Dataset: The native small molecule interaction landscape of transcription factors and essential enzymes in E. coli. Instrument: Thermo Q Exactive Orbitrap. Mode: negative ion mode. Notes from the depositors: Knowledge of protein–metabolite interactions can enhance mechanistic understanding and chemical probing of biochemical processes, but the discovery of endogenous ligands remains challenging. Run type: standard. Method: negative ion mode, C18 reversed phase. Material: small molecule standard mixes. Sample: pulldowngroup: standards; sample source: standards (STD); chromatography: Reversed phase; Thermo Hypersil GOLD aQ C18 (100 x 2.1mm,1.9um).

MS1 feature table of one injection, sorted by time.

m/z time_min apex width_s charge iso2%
191.019 0.37 7.0e4 4 - -
267.944 0.37 6.5e4 6 - -
316.925 0.37 5.0e4 4 - -
234.987 0.37 4.8e4 4 - -
214.909 0.37 4.5e4 6 - -
168.903 0.37 4.4e4 6 - -
207.933 0.37 4.4e4 4 - -
209.030 0.37 4.0e4 24 - -
263.891 0.37 3.8e4 4 - -
343.995 0.37 3.2e4 7 - -
166.017 0.37 3.2e4 4 - -
188.911 0.37 2.9e4 4 - -
246.881 0.37 2.9e4 6 - -
200.871 0.37 2.8e4 3 - -
223.971 0.37 2.7e4 4 - -
170.900 0.37 2.1e4 3 - -
198.931 0.37 1.7e4 4 - -
164.926 0.39 1.1e5 7 - -
245.924 0.39 9.7e4 7 - -
266.890 0.39 6.9e4 7 - -
238.895 0.39 6.2e4 5 - -
217.929 0.39 6.1e4 6 - -
271.025 0.39 4.7e4 5 - -
317.030 0.39 3.7e4 5 - -
210.900 0.39 3.4e4 7 - -
201.984 0.39 3.3e4 4 - -
341.982 0.39 3.3e4 6 - -
166.923 0.39 3.3e4 7 - -
323.902 0.39 2.9e4 4 - -
251.967 0.39 2.6e4 4 - -
319.925 0.39 2.5e4 4 - -
229.947 0.39 2.2e4 6 - -
201.951 0.39 2.2e4 4 - -
295.907 0.39 2.1e4 4 - -
180.912 0.39 1.9e4 7 - -
226.942 0.39 1.8e4 5 - -
379.859 0.39 1.8e4 3 - -
216.006 0.39 1.7e4 7 - -
270.867 0.39 1.4e4 4 - -
285.937 0.41 1.1e5 5 - -
